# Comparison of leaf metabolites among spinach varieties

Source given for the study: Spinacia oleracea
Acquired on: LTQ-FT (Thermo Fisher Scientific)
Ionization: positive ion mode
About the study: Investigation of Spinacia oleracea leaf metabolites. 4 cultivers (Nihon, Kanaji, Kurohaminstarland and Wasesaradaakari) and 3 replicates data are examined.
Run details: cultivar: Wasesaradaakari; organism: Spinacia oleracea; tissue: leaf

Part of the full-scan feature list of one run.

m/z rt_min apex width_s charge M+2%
378.028 2.99 3.2e4 34 - -
359.750 3.04 7.3e3 30 - -
539.621 3.07 9.4e3 60 - -
1080.555 3.07 8.9e3 144 - -
269.814 3.07 6.3e3 15 - -
844.460 3.07 5.1e3 31 - -
1219.565 3.07 5.1e3 27 - -
359.751 3.10 7.8e3 20 - -
269.811 3.10 4.7e3 15 - -
541.270 3.10 4.6e3 22 - -
376.023 3.14 9.0e3 67 - -
405.460 3.14 7.2e3 35 - -
810.813 3.14 2.2e3 19 - -
309.998 3.18 3.3e4 46 - -
378.020 3.18 6.2e3 25 - -
405.189 3.18 3.0e3 18 - -
304.637 3.21 9.4e3 25 - -
394.330 3.24 5.4e3 12 - -
611.269 3.24 3.6e3 22 - -
405.461 3.27 7.9e3 37 - -
611.300 3.27 3.6e3 31 - -
553.931 3.33 1.3e4 47 - -
751.070 3.33 8.3e3 64 - -
309.998 3.36 3.1e4 54 - -
189.018 3.36 1.7e4 21 - -
1139.659 3.36 5.3e3 12 - -
810.317 3.36 3.5e3 39 - -
553.605 3.41 4.8e3 19 - -
812.854 3.41 4.2e3 19 - -
307.996 3.41 3.0e3 17 - -
540.952 3.44 3.3e4 10 - -
304.642 3.44 2.0e4 17 - -
609.243 3.44 9.7e3 91 - -
117.590 3.44 8.2e3 23 - -
235.184 3.44 6.3e3 14 - -
189.019 3.47 6.4e3 36 - -
379.029 3.47 2.9e3 27 - -
810.435 3.50 3.7e4 20 2 -
1080.889 3.50 8.7e3 54 - -
378.020 3.50 7.7e3 50 - -
311.001 3.50 6.1e3 27 - -
117.590 3.50 6.0e3 13 - -
376.050 3.50 5.8e3 42 - -
810.973 3.50 5.0e3 27 - -
304.646 3.53 8.6e3 116 - -
188.019 3.59 1.6e4 37 - -
579.271 3.59 8.6e3 54 - -
1116.059 3.59 6.0e3 43 - -
540.630 3.59 3.1e3 22 - -
547.935 3.63 1.4e4 15 3 -
810.349 3.63 6.5e3 12 1 -
1361.767 3.66 9.0e3 69 - -
269.812 3.66 8.8e3 45 - -
541.616 3.66 7.4e3 13 - -
1219.565 3.66 7.3e3 35 - -
188.020 3.69 1.5e4 13 - -
610.268 3.72 1.5e4 74 - -
304.637 3.72 9.5e3 31 - -
1125.688 3.75 7.8e3 23 - -
812.923 3.75 5.2e3 39 - -
611.299 3.75 4.4e3 29 - -
189.018 3.78 7.7e3 12 - -
189.018 3.86 1.2e4 17 - -
540.955 3.86 8.3e3 13 - -
1360.762 3.86 6.2e3 38 - -
553.584 3.86 3.0e3 10 - -
562.838 3.89 9.6e3 21 - -
377.032 3.89 4.4e3 22 - -
1080.555 3.92 9.4e3 61 - -
359.752 3.92 8.7e3 15 - -
377.036 3.92 7.1e3 33 - -
379.032 3.92 5.2e3 18 - -
309.004 3.95 8.1e3 37 - -
188.021 3.95 5.8e3 18 - -
541.282 3.98 2.8e4 84 - -
188.019 3.98 1.8e4 33 - -
304.637 3.98 1.1e4 15 - -
641.270 3.98 7.8e3 25 - -
844.459 3.98 5.9e3 12 - -
376.050 3.98 4.0e3 18 - -
405.205 4.00 7.2e3 23 - -
611.269 4.03 5.2e3 20 - -
405.190 4.11 4.2e3 25 - -
380.038 4.14 8.2e3 33 - -
540.600 4.14 7.3e3 37 - -
1125.688 4.14 7.1e3 22 - -
379.044 4.14 6.0e3 37 - -
548.270 4.17 1.0e4 67 - -
1495.713 4.17 9.5e3 106 - -
359.743 4.17 7.0e3 35 - -
610.261 4.20 5.9e3 13 - -
377.036 4.20 5.1e3 13 - -
394.314 4.26 6.9e3 25 - -
379.031 4.26 4.3e3 27 - -
304.637 4.33 9.1e3 12 - -
1101.637 4.33 3.0e3 17 - -
810.936 4.36 2.9e4 23 - -
309.998 4.39 3.5e4 19 1 35
378.028 4.39 3.4e4 140 - -
188.019 4.39 1.9e4 19 - -
189.018 4.39 1.5e4 23 - -
810.348 4.39 1.5e4 28 2 -
810.469 4.39 6.1e3 17 - -
308.001 4.42 4.4e4 74 - -
376.031 4.42 4.4e4 157 - -
382.029 4.42 2.1e4 71 - -
610.268 4.42 1.6e4 43 - -
415.449 4.42 1.2e4 17 - -
304.646 4.42 9.7e3 55 - -
189.019 4.42 7.5e3 38 - -
117.590 4.42 7.3e3 30 - -
579.271 4.42 6.8e3 32 - -
608.268 4.42 6.1e3 53 - -
810.328 4.42 5.5e3 15 - -
611.299 4.42 4.5e3 67 - -
844.461 4.42 4.4e3 9 - -
541.270 4.42 3.7e3 17 3 -
376.023 4.45 8.9e3 21 - -
810.972 4.48 4.0e3 15 - -
378.013 4.48 2.6e3 23 - -
305.143 4.52 5.4e3 48 - -
641.272 4.52 5.2e3 21 - -
811.350 4.52 5.2e3 88 - -
609.320 4.52 2.8e3 35 - -
405.448 4.55 6.7e3 30 - -
359.750 4.58 5.8e3 22 - -
215.849 4.58 5.5e3 38 - -
269.814 4.58 5.4e3 20 - -
304.637 4.61 8.5e3 17 - -
1139.655 4.61 6.8e3 30 - -
311.001 4.61 5.6e3 33 - -
394.307 4.61 5.0e3 12 - -
570.312 4.61 4.4e3 20 - -
985.317 4.67 7.1e3 10 - -
553.919 4.67 3.1e3 21 - -
553.248 4.70 5.0e3 42 - -
188.020 4.75 1.5e4 44 - -
405.461 4.75 1.0e4 48 - -
540.956 4.75 7.5e3 12 - -
811.455 4.75 5.4e3 52 - -
377.036 4.75 4.7e3 15 - -
812.923 4.75 4.5e3 15 - -
311.995 4.78 1.1e4 101 - -
611.268 4.78 4.7e3 59 - -
379.046 4.78 4.0e3 16 - -
235.182 4.81 2.6e4 9 - -
1080.890 4.81 7.8e3 16 - -
810.308 4.86 3.0e3 13 - -
609.398 4.86 2.7e3 18 - -
309.998 4.89 3.0e4 52 - -
986.310 4.89 1.1e4 96 - -
469.354 4.89 7.6e3 44 - -
359.747 4.89 6.2e3 12 - -
811.940 4.89 4.3e3 72 - -
405.189 4.89 2.4e3 13 - -
570.327 4.92 2.8e4 13 1 -
376.023 4.92 9.5e3 13 - -
189.018 4.97 1.5e4 52 - -
376.047 4.97 1.5e4 10 - -
610.267 4.97 1.4e4 8 - -
609.243 4.97 9.4e3 45 - -
117.590 5.00 6.3e3 48 - -
1361.766 5.03 7.1e3 22 - -
1080.556 5.06 8.8e3 20 - -
215.850 5.06 4.8e3 14 - -
541.616 5.09 7.7e3 67 - -
541.291 5.09 3.3e3 18 - -
377.975 5.09 2.9e3 17 - -
304.637 5.19 1.1e4 35 - -
378.020 5.19 7.0e3 47 - -
812.921 5.19 6.5e3 29 - -
579.271 5.22 6.6e3 52 - -
540.934 5.22 6.2e3 54 - -
394.320 5.25 6.0e3 19 - -
382.039 5.25 5.0e3 36 - -
269.811 5.28 6.0e3 28 - -
359.745 5.28 5.9e3 19 - -
405.452 5.28 5.5e3 35 - -
117.591 5.31 5.9e3 19 - -
309.998 5.34 3.1e4 15 1 -
188.020 5.34 1.6e4 37 - -
305.143 5.34 5.7e3 28 - -
236.179 5.34 4.3e3 22 - -
405.215 5.34 4.0e3 73 - -
608.268 5.37 6.8e3 27 - -
379.031 5.37 2.8e3 28 - -
812.421 5.42 2.0e4 91 - -
405.210 5.42 1.4e4 195 - -
562.838 5.42 1.3e4 19 - -
1495.700 5.42 1.1e4 46 - -
625.276 5.42 1.0e4 25 - -
405.461 5.42 1.0e4 40 - -
359.753 5.42 8.3e3 19 - -
539.614 5.42 7.8e3 10 - -
541.271 5.42 6.2e3 13 - -
553.248 5.42 3.8e3 17 - -
1361.263 5.45 9.4e3 47 - -
188.020 5.51 1.5e4 13 - -
570.310 5.51 3.1e3 21 - -
309.998 5.53 2.6e4 7 - -
